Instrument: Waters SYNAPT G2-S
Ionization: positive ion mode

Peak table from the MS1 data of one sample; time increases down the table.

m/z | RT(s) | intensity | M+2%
783.146 | 1106 | 5.2e2 | -
279.952 | 1106 | 4.5e2 | -
360.956 | 1106 | 3.7e2 | -
323.988 | 1108 | 4.7e2 | -
366.407 | 1108 | 4.6e2 | -
114.893 | 1109 | 5.3e2 | -
282.999 | 1109 | 3.7e2 | -
228.008 | 1110 | 1.0e3 | -
101.020 | 1110 | 4.5e2 | -
370.021 | 1110 | 3.7e2 | -
103.006 | 1110 | 3.3e2 | -
143.019 | 1110 | 3.3e2 | -
102.009 | 1112 | 4.0e2 | -
803.237 | 1112 | 3.7e2 | -
202.067 | 1112 | 3.4e2 | -
278.951 | 1113 | 1.6e3 | -
267.036 | 1113 | 7.3e2 | -
160.044 | 1113 | 5.7e2 | -
244.021 | 1114 | 4.4e2 | -
242.984 | 1115 | 1.2e3 | -
280.949 | 1115 | 6.2e2 | -
229.004 | 1115 | 4.5e2 | -
228.016 | 1115 | 3.4e2 | -
104.992 | 1115 | 3.3e2 | -
126.999 | 1115 | 3.2e2 | -
688.192 | 1116 | 5.8e2 | -
404.989 | 1116 | 5.4e2 | -
688.197 | 1117 | 7.8e2 | -
530.526 | 1119 | 5.0e2 | -
631.116 | 1119 | 4.4e2 | -
268.033 | 1120 | 7.5e2 | -
165.051 | 1120 | 5.5e2 | -
500.480 | 1120 | 4.0e2 | -
502.495 | 1120 | 3.5e2 | -
101.008 | 1121 | 1.5e3 | -
307.011 | 1121 | 1.4e3 | -
224.025 | 1121 | 9.9e2 | -
308.012 | 1121 | 6.4e2 | -
368.021 | 1121 | 6.3e2 | -
184.996 | 1121 | 4.4e2 | -
802.246 | 1123 | 5.3e2 | -
537.156 | 1123 | 4.1e2 | -
145.028 | 1124 | 8.1e2 | -
708.127 | 1124 | 5.5e2 | -
327.007 | 1124 | 3.7e2 | -
552.634 | 1124 | 3.6e2 | -
367.020 | 1125 | 1.1e3 | -
363.371 | 1125 | 3.9e2 | -
188.175 | 1125 | 3.7e2 | -
369.019 | 1126 | 6.9e2 | -
420.963 | 1126 | 4.9e2 | -
835.252 | 1126 | 3.3e2 | -
262.977 | 1127 | 5.7e2 | -
183.999 | 1127 | 3.8e2 | -
212.236 | 1127 | 3.7e2 | -
464.998 | 1127 | 3.6e2 | -
382.997 | 1129 | 8.5e2 | -
309.009 | 1129 | 5.7e2 | -
782.135 | 1129 | 5.2e2 | -
325.008 | 1129 | 4.0e2 | -
522.595 | 1129 | 3.9e2 | -
226.024 | 1129 | 3.9e2 | -
300.022 | 1129 | 3.7e2 | -
287.040 | 1131 | 1.2e3 | -
182.015 | 1131 | 3.4e2 | -
245.018 | 1132 | 5.6e2 | -
280.946 | 1132 | 3.8e2 | -
542.563 | 1134 | 3.9e2 | -
803.242 | 1134 | 3.4e2 | -
632.110 | 1136 | 3.5e2 | -
801.231 | 1137 | 3.4e2 | -
360.958 | 1137 | 3.4e2 | -
323.988 | 1137 | 3.3e2 | -
324.984 | 1138 | 4.3e2 | -
332.305 | 1138 | 3.5e2 | -
763.214 | 1139 | 3.7e2 | -
356.069 | 1140 | 3.6e2 | -
420.966 | 1141 | 4.7e2 | -
516.538 | 1143 | 5.7e2 | -
279.094 | 1144 | 5.7e2 | -
415.035 | 1144 | 4.8e2 | -
761.221 | 1145 | 1.5e3 | -
101.019 | 1145 | 4.7e2 | -
324.988 | 1145 | 4.3e2 | -
384.000 | 1147 | 5.0e2 | -
488.507 | 1147 | 3.9e2 | -
302.019 | 1147 | 3.4e2 | -
266.998 | 1148 | 4.1e2 | -
224.025 | 1149 | 7.2e2 | -
429.088 | 1149 | 3.5e2 | -
308.018 | 1150 | 3.4e2 | -
404.989 | 1151 | 5.1e2 | -
244.020 | 1151 | 4.7e2 | -
301.019 | 1151 | 4.7e2 | -
415.034 | 1152 | 5.1e2 | -
184.996 | 1152 | 5.1e2 | -
384.995 | 1152 | 4.3e2 | -
780.153 | 1154 | 8.8e2 | -
228.005 | 1154 | 5.3e2 | -
226.023 | 1154 | 4.2e2 | -
258.278 | 1155 | 4.6e2 | -
229.003 | 1155 | 4.1e2 | -
836.233 | 1156 | 7.0e2 | -
538.170 | 1156 | 3.2e2 | -
225.027 | 1157 | 3.8e2 | -
401.216 | 1158 | 4.7e2 | -
322.988 | 1160 | 1.3e3 | -
762.223 | 1160 | 4.2e2 | -
366.409 | 1160 | 4.1e2 | -
140.988 | 1160 | 3.9e2 | -
398.974 | 1160 | 3.7e2 | -
247.004 | 1160 | 3.6e2 | -
324.986 | 1164 | 3.4e2 | -
226.180 | 1168 | 4.0e2 | -
802.245 | 1169 | 6.2e2 | -
143.041 | 1169 | 5.0e2 | -
708.122 | 1169 | 4.0e2 | -
472.449 | 1170 | 3.7e2 | -
613.190 | 1171 | 4.3e2 | -
308.017 | 1174 | 4.6e2 | -
474.466 | 1176 | 3.5e2 | -
242.283 | 1176 | 3.3e2 | -
389.395 | 1177 | 5.1e2 | -
781.149 | 1179 | 6.3e2 | -
570.596 | 1179 | 4.8e2 | -
309.011 | 1179 | 4.2e2 | -
803.238 | 1179 | 3.9e2 | -
835.235 | 1180 | 1.4e3 | -
369.017 | 1180 | 3.3e2 | -
383.997 | 1181 | 3.2e2 | -
341.012 | 1182 | 3.7e2 | -
228.007 | 1183 | 4.3e2 | -
522.593 | 1183 | 3.6e2 | -
781.153 | 1184 | 5.8e2 | -
102.968 | 1184 | 3.8e2 | -
429.087 | 1185 | 3.4e2 | -
537.163 | 1186 | 7.3e2 | -
762.208 | 1187 | 6.3e2 | -
802.235 | 1187 | 5.4e2 | -
279.090 | 1187 | 5.4e2 | -
158.012 | 1190 | 8.3e2 | -
104.992 | 1190 | 4.7e2 | -
198.977 | 1190 | 4.2e2 | -
169.133 | 1192 | 4.3e2 | -
837.229 | 1195 | 3.6e2 | -
708.128 | 1195 | 3.6e2 | -
202.068 | 1196 | 3.3e2 | -
420.965 | 1197 | 4.0e2 | -
763.217 | 1199 | 4.3e2 | -
801.256 | 1199 | 3.9e2 | -
688.197 | 1200 | 8.4e2 | -
836.242 | 1200 | 5.5e2 | -
312.364 | 1200 | 3.3e2 | -
355.070 | 1202 | 8.4e2 | -
422.470 | 1202 | 4.0e2 | -
143.038 | 1203 | 8.7e2 | -
194.154 | 1203 | 4.0e2 | -
301.019 | 1204 | 4.1e2 | -
500.478 | 1204 | 3.4e2 | -
198.975 | 1207 | 3.6e2 | -
782.148 | 1208 | 5.2e2 | -
247.004 | 1209 | 3.8e2 | -
398.973 | 1209 | 3.5e2 | -
335.343 | 1215 | 3.6e2 | -
782.150 | 1216 | 4.0e2 | -
460.473 | 1217 | 4.2e2 | -
707.122 | 1221 | 4.4e2 | -
705.133 | 1223 | 8.8e2 | -
301.020 | 1226 | 3.3e2 | -
802.234 | 1229 | 3.5e2 | -
762.205 | 1230 | 3.5e2 | -
159.007 | 1232 | 6.5e2 | -
802.250 | 1234 | 4.6e2 | -
287.037 | 1234 | 3.9e2 | -
472.450 | 1239 | 3.7e2 | -
763.212 | 1240 | 4.0e2 | -
287.042 | 1240 | 3.4e2 | -
266.998 | 1242 | 3.4e2 | -
338.966 | 1243 | 4.8e2 | -
335.338 | 1243 | 4.4e2 | -
420.965 | 1243 | 3.8e2 | -
140.002 | 1244 | 1.2e3 | -
782.147 | 1244 | 5.3e2 | -
530.525 | 1244 | 4.3e2 | -
762.203 | 1244 | 3.8e2 | -
284.045 | 1245 | 7.6e2 | -
835.221 | 1245 | 6.1e2 | -
725.228 | 1245 | 3.2e2 | -
285.333 | 1247 | 6.9e2 | -
614.175 | 1247 | 3.6e2 | -
803.239 | 1247 | 3.5e2 | -
266.035 | 1248 | 5.4e2 | -
402.405 | 1248 | 4.0e2 | -
538.165 | 1250 | 4.1e2 | -
474.467 | 1250 | 3.7e2 | -
212.237 | 1250 | 3.6e2 | -
785.227 | 1251 | 4.0e2 | -
335.340 | 1251 | 3.8e2 | -
169.133 | 1251 | 3.6e2 | -
763.212 | 1251 | 3.3e2 | -
706.116 | 1251 | 3.2e2 | -
242.984 | 1252 | 9.3e2 | -
781.146 | 1253 | 8.7e2 | -
613.183 | 1253 | 5.8e2 | -
688.207 | 1253 | 4.1e2 | -
503.104 | 1253 | 3.8e2 | -
312.361 | 1254 | 3.8e2 | -
285.334 | 1255 | 9.0e2 | -
762.215 | 1255 | 8.8e2 | -
423.197 | 1255 | 4.1e2 | -
415.037 | 1256 | 5.9e2 | -
269.304 | 1256 | 4.9e2 | -
522.593 | 1257 | 3.7e2 | -
286.042 | 1258 | 6.2e2 | -
401.216 | 1258 | 5.0e2 | -
285.041 | 1259 | 9.3e2 | -
226.179 | 1259 | 3.8e2 | -
256.963 | 1260 | 1.7e3 | -
139.914 | 1262 | 4.1e2 | -
614.179 | 1262 | 3.7e2 | -
322.984 | 1263 | 4.3e2 | -
159.007 | 1264 | 6.3e2 | -
725.230 | 1264 | 4.0e2 | -
171.148 | 1264 | 3.7e2 | -
538.164 | 1264 | 3.6e2 | -
538.161 | 1267 | 5.5e2 | -
762.208 | 1268 | 7.1e2 | -
422.472 | 1268 | 3.7e2 | -
360.956 | 1268 | 3.3e2 | -
802.242 | 1270 | 6.5e2 | -
706.129 | 1272 | 8.2e2 | -
243.019 | 1273 | 4.3e2 | -
502.498 | 1273 | 3.6e2 | -
836.235 | 1274 | 8.5e2 | -
707.128 | 1274 | 7.6e2 | -
763.213 | 1276 | 3.5e2 | -
402.407 | 1278 | 5.2e2 | -
688.192 | 1279 | 6.0e2 | -
708.133 | 1280 | 3.6e2 | -
460.472 | 1280 | 3.4e2 | -
284.048 | 1284 | 3.2e2 | -
801.249 | 1287 | 8.4e2 | -
429.087 | 1290 | 4.0e2 | -
143.039 | 1292 | 6.8e2 | -
528.506 | 1293 | 4.0e2 | -
181.169 | 1293 | 3.5e2 | -
266.036 | 1294 | 4.3e2 | -
614.176 | 1294 | 3.4e2 | -
209.153 | 1296 | 3.3e2 | -
389.396 | 1297 | 4.9e2 | -
279.094 | 1298 | 4.9e2 | -
706.129 | 1299 | 8.5e2 | -
763.216 | 1299 | 3.7e2 | -
503.107 | 1301 | 4.2e2 | -
530.525 | 1302 | 4.4e2 | -
689.193 | 1302 | 3.5e2 | -
781.152 | 1303 | 5.5e2 | -
145.028 | 1305 | 4.6e2 | -
802.241 | 1306 | 7.3e2 | 12
538.162 | 1306 | 4.1e2 | -
143.038 | 1308 | 6.0e2 | -
708.131 | 1310 | 4.4e2 | -
460.476 | 1311 | 5.6e2 | -
262.979 | 1311 | 4.4e2 | -
286.043 | 1311 | 3.7e2 | -
338.967 | 1311 | 3.4e2 | -
762.221 | 1312 | 6.3e2 | -
408.361 | 1313 | 3.8e2 | -
725.230 | 1313 | 3.6e2 | -
800.245 | 1314 | 1.5e3 | -
415.035 | 1314 | 4.2e2 | -
801.229 | 1314 | 4.1e2 | -
422.471 | 1315 | 3.9e2 | -
401.215 | 1316 | 3.7e2 | -
341.017 | 1318 | 5.5e2 | -
242.982 | 1321 | 4.1e2 | -
335.337 | 1321 | 3.3e2 | -
112.896 | 1322 | 7.7e2 | -
322.992 | 1322 | 4.1e2 | -
402.410 | 1324 | 5.4e2 | -
802.242 | 1325 | 7.1e2 | -
542.562 | 1325 | 3.4e2 | -
836.224 | 1326 | 3.4e2 | -
613.187 | 1328 | 4.8e2 | -
258.279 | 1328 | 3.7e2 | -
182.190 | 1329 | 4.2e2 | -
613.175 | 1340 | 5.9e2 | -
488.508 | 1341 | 3.6e2 | -
114.893 | 1341 | 3.6e2 | -
725.225 | 1341 | 3.5e2 | -
836.234 | 1342 | 6.9e2 | -
708.124 | 1342 | 5.2e2 | -
133.063 | 1342 | 4.0e2 | -
522.595 | 1342 | 3.5e2 | -
401.216 | 1343 | 5.2e2 | -
112.896 | 1344 | 7.3e2 | -
516.539 | 1344 | 6.0e2 | -
762.216 | 1345 | 8.8e2 | -
104.992 | 1345 | 4.4e2 | -
614.179 | 1345 | 3.6e2 | -
706.129 | 1346 | 8.4e2 | -
226.180 | 1346 | 4.5e2 | -
800.246 | 1347 | 1.6e3 | -
802.242 | 1348 | 5.5e2 | -
194.154 | 1348 | 5.3e2 | -
262.977 | 1348 | 4.7e2 | -
781.146 | 1349 | 8.7e2 | -
158.012 | 1349 | 7.7e2 | -
570.595 | 1349 | 5.7e2 | -
460.478 | 1350 | 4.6e2 | -
286.042 | 1350 | 3.7e2 | -
780.140 | 1351 | 7.2e2 | -
706.136 | 1351 | 6.5e2 | -
242.984 | 1351 | 4.9e2 | -
335.341 | 1351 | 4.2e2 | -
709.127 | 1351 | 3.2e2 | -
762.222 | 1352 | 5.1e2 | -
389.397 | 1353 | 5.4e2 | -
687.201 | 1354 | 1.3e3 | -
143.038 | 1354 | 7.5e2 | -
530.526 | 1354 | 4.3e2 | -
389.394 | 1354 | 3.8e2 | -
835.225 | 1356 | 6.9e2 | -
836.241 | 1356 | 5.7e2 | -
708.130 | 1356 | 3.7e2 | -
803.239 | 1358 | 4.9e2 | -
707.139 | 1358 | 4.5e2 | -
285.041 | 1359 | 6.6e2 | -
522.593 | 1359 | 4.6e2 | -
785.229 | 1360 | 3.4e2 | 56
130.159 | 1364 | 3.3e2 | -
782.146 | 1365 | 4.4e2 | -
262.980 | 1367 | 3.7e2 | -
266.035 | 1369 | 3.6e2 | -
258.278 | 1370 | 4.0e2 | -
687.204 | 1373 | 1.1e3 | -
262.979 | 1373 | 4.0e2 | -
614.180 | 1375 | 4.4e2 | -
143.040 | 1375 | 4.2e2 | -
537.163 | 1377 | 7.6e2 | -
472.445 | 1377 | 5.0e2 | -
423.197 | 1377 | 4.8e2 | -
782.149 | 1378 | 3.9e2 | -
707.127 | 1379 | 8.8e2 | -
159.009 | 1379 | 4.2e2 | -
836.241 | 1381 | 6.8e2 | -
779.158 | 1381 | 6.4e2 | -
366.407 | 1382 | 4.2e2 | -
761.225 | 1383 | 8.9e2 | -
429.086 | 1383 | 3.3e2 | -
835.246 | 1384 | 5.4e2 | -
227.008 | 1385 | 6.6e2 | -
460.476 | 1385 | 3.9e2 | -
782.141 | 1386 | 4.3e2 | -
322.988 | 1386 | 4.0e2 | -
356.068 | 1386 | 3.3e2 | -
538.161 | 1388 | 4.6e2 | -
415.035 | 1389 | 5.6e2 | -
502.495 | 1389 | 3.5e2 | -
241.988 | 1390 | 5.5e2 | -
389.398 | 1394 | 4.6e2 | -
262.978 | 1395 | 5.5e2 | -
285.045 | 1395 | 3.7e2 | -
707.130 | 1397 | 6.1e2 | -
363.371 | 1399 | 3.7e2 | -
537.169 | 1401 | 3.6e2 | -
708.134 | 1403 | 3.6e2 | -
415.039 | 1403 | 3.5e2 | -
763.216 | 1406 | 4.0e2 | -
530.531 | 1406 | 3.8e2 | -
389.393 | 1407 | 4.0e2 | -
159.007 | 1411 | 4.6e2 | -
143.042 | 1411 | 3.8e2 | -
360.955 | 1413 | 3.5e2 | -
258.278 | 1415 | 4.2e2 | -
779.154 | 1416 | 9.2e2 | -
460.475 | 1418 | 4.3e2 | -
322.990 | 1419 | 3.4e2 | -
785.228 | 1421 | 4.0e2 | -
182.190 | 1421 | 3.9e2 | -
689.196 | 1421 | 3.4e2 | -
528.511 | 1423 | 5.0e2 | -
802.235 | 1423 | 3.4e2 | -
570.596 | 1424 | 4.7e2 | -
614.178 | 1424 | 3.4e2 | -
226.179 | 1424 | 3.3e2 | -
707.122 | 1426 | 8.3e2 | -
241.986 | 1426 | 3.5e2 | -
212.237 | 1427 | 5.4e2 | -
143.039 | 1428 | 4.4e2 | -
242.985 | 1428 | 3.5e2 | -
688.203 | 1429 | 6.7e2 | -
247.003 | 1430 | 3.8e2 | -
538.157 | 1431 | 3.9e2 | -
366.407 | 1433 | 4.5e2 | -
285.042 | 1434 | 4.5e2 | -
422.469 | 1438 | 3.6e2 | -
837.234 | 1438 | 3.3e2 | -
708.123 | 1441 | 3.8e2 | -
322.988 | 1446 | 3.4e2 | -
